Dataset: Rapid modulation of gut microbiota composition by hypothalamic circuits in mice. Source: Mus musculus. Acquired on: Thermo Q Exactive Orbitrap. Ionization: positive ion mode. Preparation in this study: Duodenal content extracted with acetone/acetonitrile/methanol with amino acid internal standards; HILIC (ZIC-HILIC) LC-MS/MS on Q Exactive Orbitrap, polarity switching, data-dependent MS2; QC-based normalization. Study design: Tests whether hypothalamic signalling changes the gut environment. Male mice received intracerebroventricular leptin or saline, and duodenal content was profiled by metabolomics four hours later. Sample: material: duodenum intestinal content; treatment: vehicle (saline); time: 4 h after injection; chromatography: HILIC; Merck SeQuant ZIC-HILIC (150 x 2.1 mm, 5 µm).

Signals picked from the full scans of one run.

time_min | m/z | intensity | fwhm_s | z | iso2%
2.94 | 462.2329 | 1.0e5 | 20 | - | -
2.94 | 732.5519 | 9.9e4 | 23 | - | -
2.94 | 108.0807 | 9.3e4 | 23 | - | -
2.94 | 159.1240 | 7.2e4 | 147 | - | -
2.94 | 158.1177 | 5.9e4 | 29 | - | -
2.94 | 111.0917 | 5.0e4 | 69 | - | -
2.94 | 81.0253 | 4.8e4 | 111 | - | -
2.94 | 208.1193 | 4.5e4 | 39 | - | -
2.94 | 156.0722 | 4.3e4 | 46 | - | -
2.94 | 83.0474 | 3.2e4 | 26 | - | -
3.00 | 272.1601 | 9.6e5 | 20 | 1 | -
3.00 | 233.1130 | 2.8e5 | 13 | - | -
3.00 | 263.0693 | 2.8e5 | 20 | - | -
3.00 | 317.1889 | 9.2e4 | 17 | - | -
3.05 | 215.1025 | 2.9e5 | 13 | - | -
3.05 | 444.2444 | 2.0e5 | 13 | - | -
3.05 | 704.5220 | 1.8e5 | 20 | 1 | -
3.05 | 458.2603 | 1.3e5 | 16 | - | -
3.05 | 192.0690 | 7.9e4 | 16 | - | -
3.11 | 137.0457 | 8.1e5 | 124 | 1 | -
3.11 | 286.1757 | 3.0e5 | 23 | - | -
3.11 | 283.1030 | 2.0e5 | 10 | - | -
3.11 | 198.0760 | 7.2e4 | 20 | - | -
3.11 | 169.0971 | 3.4e4 | 16 | - | -
3.16 | 102.0913 | 7.8e5 | 190 | 1 | -
3.16 | 83.0629 | 7.0e5 | 39 | - | -
3.16 | 76.0736 | 6.5e5 | 10 | - | -
3.16 | 308.2213 | 2.8e5 | 13 | - | -
3.16 | 91.0509 | 2.4e5 | 10 | - | -
3.16 | 616.3292 | 1.7e5 | 13 | - | -
3.16 | 83.0653 | 1.2e5 | 29 | - | -
3.16 | 633.3565 | 1.2e5 | 13 | - | -
3.22 | 375.1868 | 1.3e6 | 16 | 1 | -
3.22 | 83.0635 | 4.6e5 | 33 | - | -
3.22 | 303.1699 | 4.4e5 | 16 | - | -
3.22 | 496.3084 | 3.3e5 | 13 | 1 | -
3.22 | 502.2684 | 1.5e5 | 19 | - | -
3.22 | 288.1548 | 1.2e5 | 19 | - | -
3.22 | 180.0878 | 9.4e4 | 20 | - | -
3.22 | 206.1174 | 6.9e4 | 19 | - | -
3.22 | 115.0632 | 6.8e4 | 137 | - | -
3.27 | 514.2829 | 1.6e6 | 20 | 1 | -
3.27 | 496.2719 | 1.3e6 | 23 | 1 | -
3.27 | 304.1499 | 3.3e5 | 20 | - | -
3.27 | 152.0705 | 2.2e5 | 23 | - | -
3.27 | 240.1956 | 1.9e5 | 13 | - | -
3.27 | 286.1391 | 1.4e5 | 16 | - | -
3.27 | 61.0365 | 1.2e5 | 13 | - | -
3.27 | 240.0686 | 8.6e4 | 16 | - | -
3.27 | 377.3239 | 7.4e4 | 134 | - | -
3.27 | 156.1019 | 3.2e4 | 29 | - | -
3.32 | 574.3154 | 7.0e5 | 13 | 1 | -
3.32 | 103.0632 | 5.8e5 | 10 | - | -
3.32 | 72.0808 | 5.7e5 | 131 | - | -
3.32 | 252.1589 | 3.9e5 | 13 | - | -
3.32 | 92.0022 | 3.1e5 | 13 | - | -
3.32 | 207.0569 | 2.1e5 | 13 | - | -
3.32 | 166.0417 | 1.2e5 | 13 | - | -
3.32 | 510.3428 | 1.0e5 | 13 | - | -
3.32 | 181.1333 | 5.5e4 | 59 | - | -
3.38 | 560.3357 | 1.8e5 | 16 | - | -
3.43 | 224.0834 | 1.8e6 | 13 | - | -
3.43 | 130.1589 | 1.7e6 | 36 | - | -
3.43 | 170.1174 | 1.3e6 | 13 | 1 | -
3.43 | 320.1269 | 1.3e6 | 13 | - | -
3.43 | 74.0964 | 1.0e6 | 75 | - | -
3.43 | 714.5059 | 9.0e5 | 19 | 1 | -
3.43 | 515.3144 | 8.4e5 | 13 | 1 | -
3.43 | 742.5377 | 4.4e5 | 23 | 1 | -
3.43 | 428.3515 | 3.8e5 | 13 | - | -
3.43 | 401.2025 | 2.6e5 | 13 | - | -
3.43 | 210.1486 | 2.4e5 | 13 | - | -
3.43 | 147.0763 | 2.0e5 | 16 | - | -
3.43 | 529.2940 | 1.6e5 | 16 | - | -
3.43 | 396.3833 | 1.6e5 | 13 | - | -
3.43 | 290.1533 | 1.5e5 | 13 | - | -
3.43 | 280.1904 | 1.4e5 | 13 | - | -
3.43 | 480.2774 | 1.4e5 | 10 | - | -
3.43 | 209.1284 | 1.2e5 | 13 | - | -
3.43 | 61.0528 | 1.2e5 | 19 | - | -
3.43 | 738.5051 | 1.1e5 | 23 | - | -
3.43 | 766.5360 | 1.1e5 | 29 | - | -
3.43 | 227.1023 | 7.5e4 | 49 | - | -
3.43 | 740.5198 | 7.2e4 | 26 | - | -
3.43 | 151.0588 | 7.1e4 | 59 | - | -
3.43 | 158.0812 | 6.9e4 | 52 | - | -
3.43 | 136.1121 | 6.7e4 | 82 | - | -
3.43 | 140.0818 | 6.0e4 | 144 | - | -
3.43 | 406.2944 | 3.5e4 | 33 | - | -
3.43 | 137.0709 | 3.5e4 | 20 | - | -
3.48 | 240.0355 | 2.0e6 | 16 | 1 | 7
3.48 | 144.9820 | 1.6e6 | 33 | - | -
3.48 | 168.0654 | 1.5e6 | 39 | - | -
3.48 | 423.1974 | 1.3e6 | 13 | 1 | 7
3.48 | 370.3675 | 1.2e6 | 13 | 1 | -
3.48 | 220.0999 | 1.0e6 | 20 | 1 | -
3.48 | 190.0708 | 9.2e5 | 16 | - | -
3.48 | 283.1032 | 6.3e5 | 13 | - | -
3.48 | 176.0374 | 4.7e5 | 16 | - | -
3.48 | 357.2126 | 4.5e5 | 13 | - | -
